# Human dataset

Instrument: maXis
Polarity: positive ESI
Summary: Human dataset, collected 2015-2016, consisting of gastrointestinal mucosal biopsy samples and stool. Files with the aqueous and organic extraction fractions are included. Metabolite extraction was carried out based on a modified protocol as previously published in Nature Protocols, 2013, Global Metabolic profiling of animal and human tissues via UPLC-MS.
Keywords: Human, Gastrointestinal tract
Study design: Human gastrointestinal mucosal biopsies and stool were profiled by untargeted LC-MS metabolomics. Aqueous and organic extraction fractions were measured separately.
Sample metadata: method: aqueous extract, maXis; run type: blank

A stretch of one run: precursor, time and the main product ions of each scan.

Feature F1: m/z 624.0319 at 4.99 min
         m/e    Intensity
-------------------------
    393.9684            3
    477.9881            4
    540.0043           12
    558.0136            4
    622.0289          100

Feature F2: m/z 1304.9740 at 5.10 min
         m/e    Intensity
-------------------------
    622.0273            8
    661.9406            8
    683.9511           10
    701.9590          100
    702.9556           17
    703.9579           55
    704.9670           12
    711.9534           23
    713.9482           10
   1304.9637           15

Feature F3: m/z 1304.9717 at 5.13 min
         m/e    Intensity
-------------------------
    622.0188            8
    683.9470           11
    685.9398            8
    701.9595          100
    702.9692           13
    703.9575           55
    704.9537           11
    711.9523           16
    713.9551            8
   1304.9806            9

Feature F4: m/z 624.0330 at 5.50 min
         m/e    Intensity
-------------------------
    393.9693            3
    475.9921            3
    477.9878            5
    540.0042           13
    558.0149            4
    622.0289          100

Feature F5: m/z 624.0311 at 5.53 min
         m/e    Intensity
-------------------------
    393.9690            4
    475.9918            3
    477.9878            6
    540.0046           14
    558.0135            5
    622.0284          100

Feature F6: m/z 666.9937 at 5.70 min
         m/e    Intensity
-------------------------
    304.1113            6
    318.9866            7
    331.9633            5
    418.6973            6
    461.3706            6
    477.9833            6
    540.0024           11
    592.0753            6
    622.0278          100
    623.0257           15

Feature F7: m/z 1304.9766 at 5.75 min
         m/e    Intensity
-------------------------
    209.0601           11
    569.9731           13
    622.0387           13
    685.9478           12
    701.9577          100
    702.9610           18
    703.9576           64
    711.9503           33
    938.5979           11
   1304.9785           12

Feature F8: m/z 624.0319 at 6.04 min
         m/e    Intensity
-------------------------
    393.9691            3
    475.9930            3
    477.9875            6
    540.0049           12
    558.0151            4
    622.0289          100

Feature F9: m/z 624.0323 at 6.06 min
         m/e    Intensity
-------------------------
    393.9695            4
    475.9920            3
    477.9881            5
    540.0051           12
    558.0145            4
    622.0289          100

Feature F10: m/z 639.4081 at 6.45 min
         m/e    Intensity
-------------------------
    101.0789           12
    124.0803           10
    133.0863           14
    186.1187           11
    205.1782           10
    257.2494           11
    267.1757           12
    399.9259           10
    461.7592           10
    639.4053          100

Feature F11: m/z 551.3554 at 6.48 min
         m/e    Intensity
-------------------------
    136.0513           12
    146.9908           12
    162.1225           14
    225.9578           12
    236.0326           13
    249.0646           12
    479.3077           13
    504.8809           14
    533.7881           12
    551.3555          100

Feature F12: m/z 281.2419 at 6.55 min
         m/e    Intensity
-------------------------
     98.9721           10
    121.0226           29
    135.1117           12
    147.1150           13
    149.0209          100
    167.0313            9
    181.0314            9
    189.8731           12
    200.8633           12
    208.8843           14

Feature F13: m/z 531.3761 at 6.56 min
         m/e    Intensity
-------------------------
    151.1458            8
    186.7756            9
    316.1647            8
    368.8925            7
    417.0902            7
    527.3061            8
    528.3096           12
    528.8180           10
    529.3955            7
    531.3762          100

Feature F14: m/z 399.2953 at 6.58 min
         m/e    Intensity
-------------------------
    115.9591           17
    117.9548            9
    133.9694            8
    160.9821            7
    205.0184            5
    229.9139            6
    301.1475            4
    327.9718            5
    373.9509            5
    399.2934          100

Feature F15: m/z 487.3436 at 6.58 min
         m/e    Intensity
-------------------------
    121.9601            7
    142.0047            7
    151.0116            8
    173.0184            7
    221.0223            7
    274.1528           11
    323.9703            9
    365.1893            7
    485.3467           14
    487.3436          100

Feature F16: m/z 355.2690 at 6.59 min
         m/e    Intensity
-------------------------
    115.9603           22
    130.9966           10
    148.0874           11
    167.0082           11
    200.9574           11
    277.0832           10
    297.7817           10
    299.7883           11
    339.2480            9
    355.2728          100

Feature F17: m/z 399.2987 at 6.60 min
         m/e    Intensity
-------------------------
     98.9590            7
    115.9602           13
    117.9573            9
    131.9716            7
    174.9841            6
    200.9904            6
    217.0988           17
    247.9260           11
    373.9496            6
    399.2980          100

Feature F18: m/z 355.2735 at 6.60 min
         m/e    Intensity
-------------------------
    115.9642           10
    133.9769            6
    139.0724            6
    181.0118            6
    215.2577            6
    217.8787            7
    230.1317            6
    300.1219            6
    338.3371            7
    355.2742          100

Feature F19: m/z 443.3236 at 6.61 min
         m/e    Intensity
-------------------------
    173.9916           10
    177.0014            8
    199.1461            9
    268.2992            7
    296.2861            9
    367.2167            8
    413.8914           10
    424.3005            8
    441.3055           10
    443.3219          100

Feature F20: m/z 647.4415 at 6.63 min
         m/e    Intensity
-------------------------
    117.0870            9
    146.0950            7
    177.1041            9
    199.2003            7
    212.0729            7
    308.2161           10
    387.2184            8
    425.1889            7
    645.4721           13
    647.4480          100

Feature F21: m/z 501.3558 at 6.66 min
         m/e    Intensity
-------------------------
    134.9820            4
    212.0987            5
    267.9238            5
    276.1393            4
    310.2948            5
    321.2335            5
    418.8004            5
    443.2993            5
    499.3784            9
    501.3564          100

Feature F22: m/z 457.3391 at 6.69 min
         m/e    Intensity
-------------------------
    147.0049            5
    159.0088            5
    173.0072            5
    182.1208            6
    261.1264            5
    315.8819            5
    336.1760            5
    369.2462            5
    391.1975            5
    457.3412          100

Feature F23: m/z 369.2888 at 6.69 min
         m/e    Intensity
-------------------------
    147.1133            9
    156.9743            8
    157.0123            5
    158.9912           11
    160.9850            6
    173.0761            4
    175.1394            4
    226.9346            5
    367.0227            5
    369.2884          100

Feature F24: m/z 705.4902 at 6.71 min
         m/e    Intensity
-------------------------
    117.0859           11
    133.0820           19
    161.1178            9
    177.1061           10
    309.1801           11
    351.2456            8
    369.2555            9
    703.5106            9
    703.7862            9
    705.4928          100

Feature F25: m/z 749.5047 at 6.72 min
         m/e    Intensity
-------------------------
    117.0860           12
    133.0807           10
    175.1271           10
    177.1084           12
    692.1439            8
    746.4872            9
    746.8149           13
    747.4715           12
    747.5317            8
    749.4990          100

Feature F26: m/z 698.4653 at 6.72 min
         m/e    Intensity
-------------------------
    133.0837           12
    146.0866            8
    161.1138            7
    177.1078           14
    229.2133            9
    344.7416            7
    696.4896           11
    696.5268            9
    696.6328            7
    698.4672          100

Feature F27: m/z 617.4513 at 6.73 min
         m/e    Intensity
-------------------------
    133.0828            5
    393.9676            5
    413.9758            4
    455.9849            5
    475.9837            6
    477.9832           10
    540.0001           18
    558.0074            9
    614.4104            7
    617.4535          100

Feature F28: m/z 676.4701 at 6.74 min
         m/e    Intensity
-------------------------
    117.0903           21
    133.0841           12
    144.0737           11
    177.1113           19
    191.1223           10
    199.2037           13
    233.1704           16
    280.1816            9
    431.2489           14
    676.4675          100

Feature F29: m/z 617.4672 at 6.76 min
         m/e    Intensity
-------------------------
    102.0710            6
    289.9497            6
    373.9633            7
    413.9810            7
    415.9789            8
    455.9957            6
    477.9920            9
    540.0129           26
    615.4091            6
    617.4681          100

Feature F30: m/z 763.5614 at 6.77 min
         m/e    Intensity
-------------------------
    117.0951            5
    133.0868            6
    141.1653            6
    144.0773            7
    177.1125            9
    199.0985            5
    301.2230            5
    760.8631            7
    761.1802            7
    763.5613          100
